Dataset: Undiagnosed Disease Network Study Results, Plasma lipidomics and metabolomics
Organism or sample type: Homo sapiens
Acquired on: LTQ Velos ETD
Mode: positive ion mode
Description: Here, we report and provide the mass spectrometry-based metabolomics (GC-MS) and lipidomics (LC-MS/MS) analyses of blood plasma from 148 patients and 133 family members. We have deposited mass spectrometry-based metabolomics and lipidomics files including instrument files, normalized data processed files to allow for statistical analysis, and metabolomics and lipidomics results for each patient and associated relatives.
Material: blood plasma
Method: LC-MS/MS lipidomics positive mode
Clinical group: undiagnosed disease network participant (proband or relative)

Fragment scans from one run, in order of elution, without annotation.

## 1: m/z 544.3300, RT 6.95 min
184.0113,"40";483.2595,"10";484.2178,"74";485.2184,"100";525.6248,"8";526.3160,"93"

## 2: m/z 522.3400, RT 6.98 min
104.1068,"43";105.1102,"14";167.9797,"5";184.0733,"100";185.0769,"39";186.0776,"28";461.2045,"21";504.3352,"12";522.3456,"30"

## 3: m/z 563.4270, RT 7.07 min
247.1669,"11";339.2505,"100";563.4282,"30"

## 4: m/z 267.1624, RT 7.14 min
123.1610,"14";137.0699,"7";169.0558,"37";177.1516,"8";208.9571,"23";211.1503,"16";225.2306,"10";231.2935,"17";249.1839,"100";250.2896,"9"

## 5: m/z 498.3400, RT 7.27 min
104.1068,"4";184.0733,"100";185.0769,"41";186.0777,"32";480.3358,"4";498.3447,"8"

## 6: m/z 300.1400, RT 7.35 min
141.1656,"12";159.1479,"12";168.1647,"11";200.1006,"14";240.0687,"67";254.2579,"23";270.3030,"29";273.0718,"12";282.1103,"81";283.0972,"100"

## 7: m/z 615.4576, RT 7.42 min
335.2416,"5";337.2447,"30";339.2244,"3";415.2224,"2";416.3286,"2";597.4130,"7";598.4230,"8";615.4514,"100"

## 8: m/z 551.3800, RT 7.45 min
146.9818,"96";346.3331,"55";368.3149,"6";492.3079,"100";551.3812,"22"

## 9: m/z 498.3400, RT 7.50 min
104.1068,"42";105.1101,"14";184.0733,"100";185.0770,"41";186.0777,"29";480.3352,"11";498.3457,"31"

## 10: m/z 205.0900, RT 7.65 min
104.0194,"10";109.0810,"5";119.0477,"7";135.0365,"6";148.9616,"100";159.2087,"6";163.1729,"5";187.1541,"19"

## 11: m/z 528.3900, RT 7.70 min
92.0853,"6";104.1068,"42";114.9154,"6";184.0733,"100";259.1354,"8";266.9572,"7";290.6986,"6";325.8838,"7";338.2086,"7";510.3822,"10"

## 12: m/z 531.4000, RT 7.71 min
104.1068,"52";105.1101,"16";184.0732,"100";185.0769,"40";186.0777,"28";513.3945,"15";531.4045,"88"

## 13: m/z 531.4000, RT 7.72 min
184.0280,"23";185.0551,"10";186.0447,"6";511.3772,"4";512.3537,"31";513.3369,"100"

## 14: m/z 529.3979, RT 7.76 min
104.1068,"38";105.1101,"8";184.0732,"100";185.0768,"23";512.3916,"11"

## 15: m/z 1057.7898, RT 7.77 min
104.1068,"56";184.0733,"95";511.3888,"17";529.3992,"100"

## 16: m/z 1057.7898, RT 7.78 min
511.3196,"16";529.2595,"100";543.3116,"6";632.3846,"25"

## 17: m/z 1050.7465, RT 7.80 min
104.1068,"57";124.9997,"4";184.0732,"100";258.1100,"3";504.3452,"9";511.3887,"10";522.3555,"50";529.3990,"51"

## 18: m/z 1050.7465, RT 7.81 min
504.2540,"14";511.3109,"15";522.2932,"92";529.2847,"100";536.3973,"5";543.3796,"6";625.3856,"25";632.4227,"27"

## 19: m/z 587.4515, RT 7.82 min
443.3929,"6";457.1830,"8";529.3301,"100";544.4597,"10";551.3104,"18";552.3109,"7";555.7142,"20";556.3700,"11";569.3713,"56";570.2773,"9"

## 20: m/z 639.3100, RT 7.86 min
393.0859,"5";394.0897,"8";395.0911,"7";526.1837,"13";527.1856,"28";582.2456,"23";583.2481,"100";639.3116,"18"

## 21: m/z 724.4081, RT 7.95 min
209.2026,"4";476.1647,"7";637.3845,"32";638.3047,"100";659.3162,"26";660.1223,"5";668.2963,"11";705.5909,"8";706.5657,"9";707.3432,"5"

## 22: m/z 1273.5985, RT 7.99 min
337.0244,"4";393.0870,"11";469.1161,"3";525.1779,"31";581.2428,"100";637.3071,"24"

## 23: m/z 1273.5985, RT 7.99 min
469.0438,"3";525.0829,"15";581.1069,"43";637.1754,"100"

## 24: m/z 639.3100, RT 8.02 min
393.0862,"4";394.0894,"9";395.0907,"6";526.1837,"13";527.1855,"29";582.2455,"20";583.2482,"100";639.3115,"18"

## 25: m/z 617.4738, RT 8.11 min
335.1960,"3";337.1987,"100";338.1814,"7";339.2274,"45";532.2576,"5";599.4921,"6"

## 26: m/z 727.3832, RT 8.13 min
195.9580,"4";313.1207,"5";369.1824,"32";525.1608,"12";557.2061,"16";581.1342,"4";613.2685,"77";626.7076,"4";669.3314,"100";694.5792,"4"

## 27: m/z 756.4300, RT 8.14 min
184.0731,"4";347.9819,"3";369.1822,"16";487.3003,"3";520.6472,"3";557.1979,"7";600.2780,"3";613.2679,"45";669.3324,"100";756.4362,"18"

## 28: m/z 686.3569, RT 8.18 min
227.8310,"16";230.0938,"24";255.2325,"18";323.1449,"16";382.1224,"17";386.2096,"100";401.2085,"79";468.1420,"32";487.8174,"16";669.3264,"21"

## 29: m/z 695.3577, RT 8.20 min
610.2847,"100";635.2643,"4";639.2995,"3";677.3513,"10";678.3235,"4"

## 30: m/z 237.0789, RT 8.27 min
104.1096,"20";123.0579,"7";135.0195,"7";141.0323,"7";149.0985,"9";163.1796,"9";173.2092,"6";177.1829,"8";195.1500,"12";219.1996,"100"

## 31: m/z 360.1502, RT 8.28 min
108.9408,"14";131.9522,"23";247.1323,"14";268.2511,"15";287.0588,"21";311.0426,"70";319.9359,"23";331.3022,"17";342.3822,"81";343.2700,"100"

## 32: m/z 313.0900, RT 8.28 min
207.0324,"27";209.0289,"40";223.0276,"30";224.0278,"26";225.0422,"63";226.0434,"61";227.0396,"100";241.0380,"35";242.0383,"37";243.0345,"58"

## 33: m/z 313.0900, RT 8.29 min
206.9863,"17";207.9792,"26";209.0126,"67";211.0262,"14";223.1900,"31";224.1160,"34";224.9766,"100";226.9802,"19";242.7636,"18";295.2195,"14"

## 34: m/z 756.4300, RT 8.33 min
319.9141,"4";634.7359,"4";635.5616,"9";669.2910,"100";671.3383,"8";698.4747,"5";725.5244,"4";738.2060,"10";739.2683,"25";747.3364,"11"

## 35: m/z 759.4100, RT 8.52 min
184.0731,"8";241.0628,"7";245.0938,"11";371.1979,"6";401.2086,"100";402.2114,"6";661.4402,"3";701.3573,"39";702.3606,"4"

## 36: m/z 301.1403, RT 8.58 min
240.2320,"3";245.0788,"1";301.1427,"100"

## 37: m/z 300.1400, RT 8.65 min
113.0354,"13";184.0921,"14";225.1712,"28";240.1738,"15";241.2237,"13";264.2640,"39";265.3306,"25";272.0794,"20";282.1159,"96";283.1740,"100"

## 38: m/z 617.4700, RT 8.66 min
335.2221,"4";337.1339,"74";338.2206,"4";339.1484,"100";599.3610,"9"

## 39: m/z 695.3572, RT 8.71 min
184.0996,"17";417.1866,"22";613.3422,"18";621.3750,"19";635.3704,"19";637.1848,"42";676.4026,"15";677.3391,"74";678.4794,"15";695.3494,"100"

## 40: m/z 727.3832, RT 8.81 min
277.2663,"14";377.1254,"14";583.4093,"15";629.2098,"25";639.3455,"16";641.5936,"21";642.4755,"50";668.2188,"29";669.3298,"100";709.6194,"31"

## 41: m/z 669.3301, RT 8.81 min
181.0263,"18";245.0940,"8";283.1096,"13";313.1202,"31";369.1829,"100";383.1983,"3";501.1442,"4";557.2071,"52";613.2692,"96";669.3320,"46"

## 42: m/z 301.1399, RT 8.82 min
240.2328,"3";301.1431,"100"

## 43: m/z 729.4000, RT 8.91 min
631.3566,"4";644.4371,"5";669.2346,"4";670.4342,"14";671.3216,"100";710.6873,"4";711.6051,"5"

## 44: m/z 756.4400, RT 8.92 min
538.2753,"8";613.2845,"23";635.3543,"9";658.4115,"28";669.2864,"100";671.4164,"25";696.5239,"9";697.4349,"8";713.5851,"14";738.4614,"20"

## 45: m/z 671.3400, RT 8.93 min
181.0260,"24";314.1233,"19";369.1824,"45";370.1856,"66";371.1883,"53";558.2102,"28";559.2119,"49";614.2719,"32";615.2750,"100";671.3338,"48"

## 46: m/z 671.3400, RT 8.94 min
370.1638,"3";371.1664,"3";559.1888,"5";575.3164,"12";593.3232,"20";614.3075,"24";615.2435,"100";621.2608,"7";639.2354,"12";653.2996,"6"

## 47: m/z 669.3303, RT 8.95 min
181.0261,"17";245.0939,"7";283.1093,"12";313.1199,"29";369.1825,"97";383.1974,"3";501.1432,"4";557.2064,"54";613.2684,"100";669.3311,"47"

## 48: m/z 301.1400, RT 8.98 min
99.1308,"3";213.2668,"4";227.2345,"5";240.2899,"100";241.0011,"5";245.1816,"6";259.2127,"4";283.3014,"16"

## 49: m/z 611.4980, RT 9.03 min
356.0849,"11";417.2770,"25";418.3087,"100";509.1823,"26";546.3014,"11";554.2885,"11";558.3056,"65";579.4464,"36";593.3599,"31";594.3010,"13"

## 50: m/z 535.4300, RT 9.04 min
375.3599,"10";377.2681,"8";391.3235,"12";457.3972,"12";467.3665,"23";485.3894,"27";499.4067,"25";503.4025,"18";517.3825,"100";526.8624,"91"

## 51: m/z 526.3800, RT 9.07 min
104.1069,"44";105.1102,"14";184.0734,"100";185.0770,"38";186.0777,"26";508.3672,"12";526.3772,"34"

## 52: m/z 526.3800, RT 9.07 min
184.0297,"22";185.0304,"9";186.0365,"5";506.3805,"4";507.3699,"31";508.3450,"100"

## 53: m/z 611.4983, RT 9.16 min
104.1065,"22";151.0752,"76";152.0789,"24";154.0711,"11";219.1744,"22";333.9972,"11";356.0677,"11";465.4444,"10";499.6730,"10";509.2782,"100"

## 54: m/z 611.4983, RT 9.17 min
219.1297,"17";417.3476,"31";418.3619,"100";509.2428,"67";510.3222,"15";554.4341,"35";558.3645,"79";579.4404,"14";593.4301,"28";594.4264,"23"

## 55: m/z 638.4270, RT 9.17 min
165.0313,"8";353.1880,"31";354.1913,"36";393.0871,"15";394.0895,"11";525.1726,"9";526.1776,"31";581.2312,"13";582.2366,"100";582.3107,"30"

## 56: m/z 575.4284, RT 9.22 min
295.1626,"10";297.1738,"15";387.3191,"6";389.2831,"5";403.4129,"4";459.4579,"4";521.3637,"7";539.4091,"16";556.4878,"5";557.4337,"100"

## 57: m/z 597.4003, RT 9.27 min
219.1403,"100";319.3015,"4";524.0440,"6";565.3958,"4";579.5657,"14";580.3510,"10"

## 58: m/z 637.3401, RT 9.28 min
165.0312,"14";241.0626,"7";297.1252,"12";353.1879,"98";393.0866,"6";525.1625,"9";525.2264,"19";581.2101,"17";581.2873,"85";637.3429,"100"

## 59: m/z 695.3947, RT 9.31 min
327.2249,"4";353.1878,"12";525.2099,"4";581.2803,"35";637.3408,"100";695.3911,"28"

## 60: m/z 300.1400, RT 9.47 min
140.0970,"19";164.8489,"18";212.0572,"17";214.8519,"22";218.1521,"16";243.8947,"19";264.1540,"16";281.2351,"24";282.1705,"77";283.1714,"100"

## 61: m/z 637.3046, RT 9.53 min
336.9794,"12";393.0155,"35";412.9971,"4";469.0675,"9";525.1237,"14";581.1790,"100"

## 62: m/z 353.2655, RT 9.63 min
109.0375,"26";123.0946,"27";137.1181,"20";151.1050,"40";165.1400,"29";193.1461,"37";230.0463,"66";293.1565,"28";317.2977,"26";335.1730,"100"

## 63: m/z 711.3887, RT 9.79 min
369.1472,"18";447.2118,"4";652.5245,"12";653.2998,"100"

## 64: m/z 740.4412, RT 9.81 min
184.0731,"76";191.1439,"8";213.1254,"51";214.1291,"20";309.2783,"18";369.1830,"100";447.1702,"24";548.2731,"38";549.2759,"97";550.2786,"39"

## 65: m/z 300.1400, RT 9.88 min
130.9996,"7";179.1917,"8";226.1770,"7";240.0143,"12";240.9707,"10";242.2178,"9";253.8344,"8";272.2568,"11";282.1955,"49";283.2313,"100"

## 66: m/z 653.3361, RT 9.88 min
181.0261,"26";329.0976,"11";353.1877,"12";354.1924,"14";355.1932,"12";369.1828,"100";409.0648,"15";447.1693,"41";541.1571,"47";597.2212,"84"

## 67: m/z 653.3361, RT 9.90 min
369.0926,"100";447.0394,"32";541.1339,"5";595.1790,"5";596.2657,"8";597.1873,"77";621.3638,"6";635.3633,"8";636.2860,"8";653.3281,"13"

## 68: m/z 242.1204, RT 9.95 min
81.0214,"9";181.9968,"54";183.0028,"27";184.1472,"10";196.1441,"15";196.8334,"9";200.0833,"24";207.0355,"11";224.1373,"100";225.0916,"14"

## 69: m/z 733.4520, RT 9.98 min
597.3729,"20";603.3021,"24";604.1939,"100";635.3020,"31";649.1880,"22";660.2818,"48";673.4778,"35";701.4748,"27";715.3969,"55";716.4268,"48"

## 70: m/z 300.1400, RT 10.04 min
158.8481,"18";168.0009,"12";195.1605,"17";215.0465,"9";240.0890,"13";255.1635,"17";258.1275,"17";264.2253,"17";282.1373,"86";283.1369,"100"

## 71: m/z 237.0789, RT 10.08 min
104.0676,"43";105.0960,"9";135.0554,"14";136.8496,"9";159.0979,"6";172.0763,"10";177.2085,"9";179.1259,"19";205.2343,"15";219.1554,"100"

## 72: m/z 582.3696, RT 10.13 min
375.1311,"53";431.2131,"100";470.1885,"12";486.3904,"3";487.2722,"53";526.2365,"91";564.4355,"3"

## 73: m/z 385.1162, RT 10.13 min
149.0449,"10";163.0605,"100";181.0712,"17";237.0791,"5";281.0513,"24";297.0462,"4";299.0617,"17";385.1187,"4"

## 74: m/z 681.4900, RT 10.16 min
221.2343,"7";341.2498,"7";355.7184,"8";377.7848,"14";385.2785,"6";546.8998,"33";628.9003,"6";650.9042,"8";664.5641,"7";673.0345,"100"

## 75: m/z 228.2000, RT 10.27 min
97.0661,"3";109.1321,"3";175.0980,"39";193.1233,"100";210.2497,"16";211.1476,"99"

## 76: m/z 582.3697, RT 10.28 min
375.0626,"53";430.1367,"4";431.1275,"100";470.1702,"11";487.1401,"48";522.1927,"5";525.2004,"5";526.1895,"87";564.3176,"12";565.3826,"9"

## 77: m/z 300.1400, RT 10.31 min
136.1367,"13";198.1579,"16";215.9644,"8";222.1685,"8";236.1643,"14";239.2787,"18";254.1592,"31";264.2101,"42";272.2328,"29";283.2821,"100"

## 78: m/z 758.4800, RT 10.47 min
183.9600,"6";280.9866,"9";429.0640,"7";502.9551,"13";505.2102,"12";673.2816,"10";699.3943,"100";702.4373,"18";740.2367,"7";741.5344,"7"

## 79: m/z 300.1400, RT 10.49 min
97.1038,"14";123.0972,"16";160.0247,"16";162.1784,"13";184.8685,"15";200.0047,"15";240.1025,"52";248.0897,"15";282.2520,"100";283.3026,"85"

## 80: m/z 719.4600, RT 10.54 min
135.0805,"8";184.0732,"100";185.0769,"10";191.1430,"59";192.1464,"38";193.1491,"9";301.1400,"5";357.1480,"6";371.1628,"16";385.1791,"5"

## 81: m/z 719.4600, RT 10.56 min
191.1418,"5";192.0785,"4";533.2430,"3";534.2097,"3";644.7643,"3";645.4240,"7";646.3257,"24";701.2746,"14";702.3550,"100"

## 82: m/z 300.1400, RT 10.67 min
153.0205,"12";167.9327,"14";170.0512,"22";223.2800,"11";227.1122,"18";254.1935,"15";255.2250,"16";258.1721,"28";282.2040,"70";283.2175,"100"

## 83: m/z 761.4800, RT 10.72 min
203.0027,"6";219.0708,"100";519.8815,"4";575.9869,"5";632.2604,"5";676.0884,"4";687.5293,"4";688.2584,"9";743.6594,"11";744.3267,"12"

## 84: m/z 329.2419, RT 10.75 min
137.0031,"25";181.0747,"32";183.0267,"21";186.0326,"32";187.1327,"18";252.9238,"26";255.0790,"63";268.2552,"85";283.1235,"41";311.1578,"100"

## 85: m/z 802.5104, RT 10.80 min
701.2758,"28";717.4583,"50";720.4655,"18";743.4104,"49";744.3033,"30";745.3492,"35";756.5211,"18";783.5459,"21";784.5701,"100";785.5471,"38"

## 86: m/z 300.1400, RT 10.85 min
169.1325,"9";170.1665,"15";181.0724,"12";205.2247,"16";222.9208,"21";232.2422,"14";234.1808,"12";258.0543,"9";282.1516,"32";283.1593,"100"

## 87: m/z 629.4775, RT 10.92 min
337.1799,"59";351.2189,"35";544.7252,"31";571.2117,"23";573.2632,"100";574.1857,"41";597.4280,"25";610.7165,"27";611.3753,"86";612.3299,"39"

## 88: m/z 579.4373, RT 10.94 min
300.2500,"14";301.1665,"22";302.2931,"11";419.3731,"9";519.4368,"5";521.1236,"4";543.5344,"10";560.7352,"8";561.4584,"100";562.3864,"4"

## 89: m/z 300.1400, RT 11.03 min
170.1410,"29";184.0473,"26";208.1710,"17";211.1128,"25";244.9281,"29";257.1425,"22";258.1696,"16";272.2854,"29";282.1488,"100";283.1796,"86"

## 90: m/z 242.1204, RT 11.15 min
123.1036,"15";170.1234,"16";182.0087,"43";184.0454,"13";196.1799,"13";200.2256,"16";207.0054,"23";214.1131,"23";224.0938,"99";225.1615,"100"

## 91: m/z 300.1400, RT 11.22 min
109.0823,"11";157.1935,"11";167.9524,"11";172.1223,"14";223.0775,"13";242.1872,"18";264.0684,"13";265.1771,"13";282.1348,"77";283.1351,"100"

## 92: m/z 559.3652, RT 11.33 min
333.2498,"9";375.3040,"13";389.2926,"10";417.3411,"13";447.3463,"10";475.3107,"8";522.5030,"11";523.3887,"36";540.4170,"18";541.4274,"100"

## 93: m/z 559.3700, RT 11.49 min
375.3727,"9";389.2897,"9";403.2932,"9";417.3157,"15";447.2914,"10";475.3131,"11";503.1649,"60";523.4189,"44";540.5192,"11";541.4178,"100"

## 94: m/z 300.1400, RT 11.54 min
200.0373,"20";202.1227,"13";212.0517,"15";237.0215,"34";258.2182,"29";264.2076,"15";268.3276,"14";271.9618,"17";282.3113,"100";283.1692,"78"

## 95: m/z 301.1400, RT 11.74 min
132.0490,"5";159.0006,"5";171.0493,"8";213.0631,"8";240.2651,"93";241.0136,"7";245.1707,"6";255.1813,"4";283.2271,"17";301.1369,"100"

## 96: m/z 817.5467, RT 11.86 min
219.0745,"10";575.1444,"5";576.1461,"98";632.1527,"100";688.2385,"14"

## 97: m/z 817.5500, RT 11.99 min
219.1144,"10";575.3554,"6";576.2178,"100";631.4127,"12";632.2710,"90";688.3398,"13"

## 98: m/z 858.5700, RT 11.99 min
643.3172,"60";722.4325,"34";743.5079,"37";760.5123,"52";761.3558,"83";773.5082,"55";798.4664,"47";800.6057,"34";802.3360,"59";840.3621,"100"

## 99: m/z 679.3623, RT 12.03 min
182.9826,"16";397.2166,"23";424.3145,"16";567.1069,"22";597.2156,"16";619.3039,"73";623.4095,"24";634.2949,"19";661.4679,"23";662.4120,"100"

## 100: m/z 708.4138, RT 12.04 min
184.0245,"7";578.2854,"3";586.5544,"4";621.2931,"100";622.3356,"9";623.3147,"17";648.4955,"6";689.5743,"4";690.4664,"7";691.4905,"11"

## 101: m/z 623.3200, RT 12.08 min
147.1169,"5";148.1202,"3";244.9974,"4";321.0290,"2";377.0914,"4";378.0941,"4";433.1544,"23";434.1572,"37";435.1595,"11";623.3171,"100"

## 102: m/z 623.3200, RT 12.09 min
272.2377,"13";336.1459,"12";433.1562,"58";434.1271,"81";435.1199,"19";454.1196,"12";510.1540,"32";511.1477,"39";566.2626,"46";567.2187,"100"

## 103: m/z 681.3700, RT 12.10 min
500.5224,"23";501.4140,"11";518.5405,"8";596.3950,"15";621.2955,"34";622.2599,"100";623.3228,"8";662.5517,"8";663.3652,"17";664.2719,"12"

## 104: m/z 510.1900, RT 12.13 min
223.0517,"58";224.0551,"35";237.0793,"100";238.0798,"34";239.0757,"72";279.1144,"10";280.1178,"13";453.1228,"18";454.1257,"42";510.1880,"58"

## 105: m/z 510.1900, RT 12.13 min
223.0623,"4";236.9805,"15";238.0675,"7";239.0066,"15";453.0312,"19";454.0395,"36";460.9685,"100"

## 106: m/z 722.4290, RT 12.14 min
586.4191,"11";619.3646,"12";624.1935,"15";637.3477,"20";659.3100,"10";662.0186,"14";663.1756,"12";691.1924,"9";704.4996,"38";705.5112,"100"

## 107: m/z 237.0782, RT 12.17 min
104.0866,"37";105.1262,"6";122.8877,"9";155.0988,"5";177.0947,"21";179.0113,"17";181.2193,"6";201.1896,"8";219.1744,"100";220.0913,"7"

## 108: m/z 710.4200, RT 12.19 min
625.4174,"100";675.0011,"4"

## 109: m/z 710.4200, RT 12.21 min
454.3076,"4";621.1981,"3";623.3211,"6";625.3145,"100";626.3666,"6";650.2451,"4";652.2780,"4";691.8713,"5";692.5292,"6";693.3307,"12"

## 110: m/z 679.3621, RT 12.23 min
318.1489,"10";462.0774,"16";595.0018,"11";619.4724,"22";621.3207,"43";623.3838,"10";633.2080,"16";660.3768,"17";661.4753,"36";662.4667,"100"

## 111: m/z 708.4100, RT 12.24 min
582.3845,"16";621.1776,"86";622.5640,"16";623.2855,"100";645.4180,"15";648.2088,"36";649.1594,"16";664.5822,"18";690.5355,"47";691.4269,"54"

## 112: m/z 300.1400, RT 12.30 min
185.0911,"22";218.1389,"25";228.1279,"21";236.1883,"19";240.0634,"28";243.0157,"14";265.2906,"13";266.1259,"17";282.1725,"58";283.1684,"100"

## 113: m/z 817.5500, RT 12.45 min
183.9319,"13";575.6753,"4";576.2899,"10";632.2114,"17";687.6828,"18";688.3132,"100";732.2112,"5";744.2622,"35";799.7683,"21";800.4960,"15"

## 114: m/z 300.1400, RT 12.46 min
76.0095,"12";105.9398,"10";171.1429,"27";186.1495,"16";218.1650,"37";241.1785,"13";244.2691,"57";245.2237,"23";282.1752,"77";283.2344,"100"

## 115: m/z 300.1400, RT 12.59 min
168.0323,"21";169.1971,"12";198.2166,"14";199.1495,"17";200.1287,"9";241.2632,"12";255.9695,"9";258.2434,"15";265.1585,"14";283.1474,"100"

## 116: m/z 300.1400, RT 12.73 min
83.0040,"16";107.0807,"17";133.0851,"40";166.1658,"49";208.1338,"16";211.9583,"28";254.2946,"47";264.2532,"15";270.2790,"41";283.3040,"100"

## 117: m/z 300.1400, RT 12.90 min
101.9974,"28";114.0107,"26";177.1101,"31";197.1977,"19";214.9749,"24";239.9653,"31";241.1173,"18";243.0946,"18";264.1728,"56";283.2513,"100"

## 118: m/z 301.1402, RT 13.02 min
170.8171,"4";228.1315,"4";240.2446,"100";241.1247,"5";245.2354,"16";259.1491,"5";265.1665,"6";273.2210,"7";283.1895,"14"
